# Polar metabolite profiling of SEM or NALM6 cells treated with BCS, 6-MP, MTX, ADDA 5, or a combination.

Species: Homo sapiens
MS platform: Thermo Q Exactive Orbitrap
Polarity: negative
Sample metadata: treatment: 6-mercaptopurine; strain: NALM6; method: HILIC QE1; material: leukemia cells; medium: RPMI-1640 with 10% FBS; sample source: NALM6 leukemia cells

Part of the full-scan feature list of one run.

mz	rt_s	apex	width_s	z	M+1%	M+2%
201.052	628	1.6e6	11	1	7	-
89.024	628	1.6e6	18	-	-	-
415.037	628	1.6e6	6	1	13	-
335.073	628	1.5e6	3	1	11	-
228.997	628	1.5e6	3	-	-	-
155.000	628	1.3e6	20	1	9	-
142.998	628	1.3e6	15	-	-	-
173.009	628	1.2e6	15	-	-	-
72.993	628	9.8e5	15	-	-	-
166.015	628	8.7e5	18	-	-	-
350.975	628	8.2e5	3	1	11	-
103.004	628	8.1e5	16	-	-	-
85.029	628	7.7e5	11	-	-	-
76.970	628	7.4e5	10	-	-	-
161.009	628	7.3e5	15	-	-	-
185.009	628	7.3e5	10	-	-	-
209.019	628	7.2e5	11	-	-	-
164.056	628	7.1e5	11	-	-	-
259.022	628	6.8e5	5	-	-	-
74.025	628	6.0e5	8	-	-	-
372.003	628	5.9e5	5	-	-	-
100.040	628	5.8e5	16	-	-	-
205.035	628	5.7e5	11	-	-	-
198.004	628	5.4e5	11	-	-	-
83.014	628	5.4e5	10	-	-	-
132.030	628	5.3e5	15	-	-	-
204.999	629	5.4e5	8	-	-	-
245.972	633	1.2e6	4	1	6	-
88.004	634	1.5e6	5	-	-	-
129.031	634	1.2e6	5	-	-	-
83.025	634	6.8e5	5	-	-	-
98.025	634	5.9e5	16	-	-	-
86.025	634	5.9e5	18	-	-	-
85.004	634	5.4e5	5	-	-	-
112.988	634	5.4e5	16	-	-	-
404.028	638	6.6e6	3	1	12	16
306.986	638	6.6e6	3	1	15	9
422.039	638	4.6e6	3	-	-	-
106.996	638	4.2e6	10	1	7	6
246.990	638	3.5e6	3	1	5	-
578.960	638	3.1e6	3	1	22	11
138.020	638	3.0e6	24	-	-	-
407.028	638	3.0e6	3	1	21	-
351.038	638	2.9e6	3	-	-	-
263.022	638	2.1e6	3	1	2	-
517.998	638	2.0e6	3	1	25	-
403.032	638	1.9e6	3	-	-	-
379.033	638	1.6e6	3	1	11	-
421.043	638	1.5e6	3	-	-	-
393.012	638	1.5e6	3	1	15	-
261.949	638	1.3e6	3	1	11	11
279.053	638	1.3e6	3	-	-	-
425.039	638	1.3e6	3	1	16	-
316.012	638	1.1e6	3	-	-	-
319.012	638	1.0e6	3	-	-	-
365.017	638	1.0e6	3	1	13	-
291.017	638	1.0e6	3	-	-	-
134.046	638	9.5e5	13	-	-	-
341.073	638	9.4e5	3	1	17	-
456.994	638	9.4e5	3	-	-	-
307.048	638	9.0e5	3	-	-	-
382.966	638	8.4e5	3	-	-	-
255.233	638	8.3e5	3	1	21	-
293.176	638	8.1e5	3	-	-	-
245.994	638	8.0e5	3	-	-	-
302.052	638	8.0e5	3	-	-	-
368.977	638	7.9e5	3	-	-	-
549.970	638	7.5e5	3	1	27	-
350.042	638	7.2e5	3	-	-	-
262.025	638	6.6e5	3	-	-	-
346.056	638	6.3e5	3	-	-	-
381.981	638	6.2e5	3	-	-	-
239.004	638	6.2e5	3	-	-	-
364.053	638	6.0e5	3	-	-	-
426.955	638	5.5e5	3	-	-	-
363.068	638	5.5e5	3	-	-	-
337.023	638	5.4e5	3	-	-	-
391.033	638	5.4e5	3	-	-	-
333.027	638	5.3e5	3	-	-	-
257.982	642	6.2e6	3	1	13	16
422.039	642	5.4e6	3	-	-	-
334.023	642	2.4e6	3	1	13	10
245.972	642	2.0e6	3	-	-	-
206.031	642	2.0e6	23	-	-	-
172.958	642	1.7e6	11	-	-	-
335.074	642	1.6e6	3	-	-	-
421.043	642	1.4e6	3	-	-	-
149.009	642	1.3e6	18	-	-	-
403.032	642	1.2e6	3	-	-	-
229.977	642	1.2e6	3	-	-	-
263.475	642	1.1e6	3	-	-	-
383.017	642	1.1e6	3	-	-	-
366.970	642	9.4e5	3	-	-	-
333.027	642	8.7e5	3	-	-	-
337.023	642	8.5e5	3	-	-	-
235.046	642	8.5e5	3	-	-	-
405.032	642	8.5e5	3	-	-	-
364.991	642	8.2e5	3	-	-	-
395.028	642	7.9e5	3	-	-	-
421.056	642	7.7e5	3	-	-	-
350.976	642	7.4e5	3	-	-	-
154.981	642	7.1e5	6	-	-	-
154.975	642	7.1e5	6	-	-	-
364.053	642	7.0e5	3	-	-	-
359.074	642	6.9e5	3	1	20	-
174.947	642	6.8e5	6	-	-	-
360.058	642	6.4e5	3	-	-	-
381.981	642	6.3e5	3	-	-	-
365.084	642	5.7e5	3	-	-	-
214.017	642	5.6e5	16	-	-	-
232.925	642	5.4e5	3	-	-	-
257.982	647	4.0e6	3	1	11	10
184.986	647	2.1e6	18	-	-	-
96.970	647	2.0e6	10	-	-	-
188.020	647	1.8e6	10	-	-	-
88.004	647	1.7e6	11	-	-	-
407.028	647	1.3e6	4	-	-	-
126.020	647	1.2e6	13	-	-	-
72.993	647	1.2e6	10	-	-	-
85.030	647	9.2e5	11	-	-	-
263.022	647	8.4e5	3	-	-	-
110.991	647	8.4e5	8	-	-	-
228.997	647	7.9e5	3	-	-	-
167.005	647	6.6e5	15	-	-	-
98.025	647	6.6e5	10	-	-	-
229.977	647	6.6e5	3	-	-	-
379.033	647	6.5e5	4	-	-	-
76.970	647	6.0e5	10	-	-	-
179.020	647	5.8e5	10	-	-	-
263.476	647	5.6e5	3	-	-	-
144.030	647	5.5e5	8	-	-	-
292.068	647	5.3e5	3	-	-	-
147.030	651	7.9e6	11	1	5	-
424.042	651	6.8e6	3	-	-	-
306.986	651	6.3e6	3	1	11	7
127.004	651	5.2e6	11	1	6	-
517.998	651	4.5e6	3	1	24	8
337.022	651	4.5e6	3	1	10	-
127.999	651	4.1e6	31	-	-	-
257.982	651	3.9e6	3	-	-	-
426.058	651	3.6e6	3	-	-	-
123.999	651	3.5e6	10	-	-	-
111.009	651	3.2e6	10	1	6	-
313.004	651	3.0e6	3	1	8	-
406.044	651	2.8e6	3	1	15	21
101.024	651	2.6e6	10	-	-	-
362.085	651	2.4e6	3	1	16	-
424.055	651	2.3e6	3	-	-	-
505.989	651	2.1e6	3	1	13	-
335.017	651	2.0e6	3	-	-	-
383.017	651	1.9e6	3	1	21	8
110.025	651	1.8e6	11	-	-	-
267.036	651	1.7e6	3	1	10	-
304.000	651	1.5e6	3	-	-	-
235.027	651	1.5e6	3	-	-	-
263.022	651	1.4e6	3	1	12	-
409.044	651	1.4e6	3	1	13	-
335.074	651	1.4e6	3	1	16	-
546.988	651	1.4e6	4	1	24	11
233.011	651	1.3e6	3	-	-	-
288.976	651	1.2e6	3	2	29	-
129.031	651	1.2e6	10	-	-	-
381.981	651	1.2e6	4	-	-	-
170.010	651	1.2e6	10	-	-	-
100.988	651	1.1e6	6	-	-	-
379.966	651	1.1e6	3	1	17	-
259.985	651	1.1e6	4	-	-	-
255.233	651	9.7e5	4	-	-	-
381.049	651	9.6e5	4	1	18	-
409.099	651	9.6e5	4	-	-	-
237.025	651	9.3e5	3	-	-	-
185.009	651	9.2e5	8	-	-	-
228.996	651	8.8e5	4	-	-	-
185.986	651	8.6e5	8	-	-	-
336.058	651	8.5e5	3	-	-	-
426.023	651	8.3e5	3	-	-	-
229.977	651	8.2e5	3	-	-	-
363.069	651	8.1e5	3	-	-	-
113.025	651	8.1e5	8	-	-	-
382.965	651	8.0e5	3	-	-	-
312.008	651	7.9e5	3	-	-	-
242.031	651	7.8e5	3	-	-	-
336.027	651	7.7e5	4	-	-	-
236.500	651	7.4e5	4	-	-	-
423.057	651	7.2e5	4	-	-	-
176.028	651	7.1e5	11	-	-	-
166.015	651	7.0e5	11	-	-	-
292.068	651	6.6e5	4	-	-	-
353.053	651	6.6e5	4	-	-	-
379.033	651	6.6e5	4	-	-	-
276.987	651	6.6e5	4	-	-	-
201.004	651	6.5e5	6	-	-	-
335.976	651	6.3e5	4	-	-	-
85.004	651	6.3e5	10	-	-	-
365.036	651	6.2e5	4	-	-	-
360.058	651	6.1e5	4	-	-	-
261.966	651	6.1e5	4	-	-	-
137.024	651	6.1e5	8	-	-	-
440.998	651	6.0e5	4	-	-	-
338.966	651	5.9e5	3	-	-	-
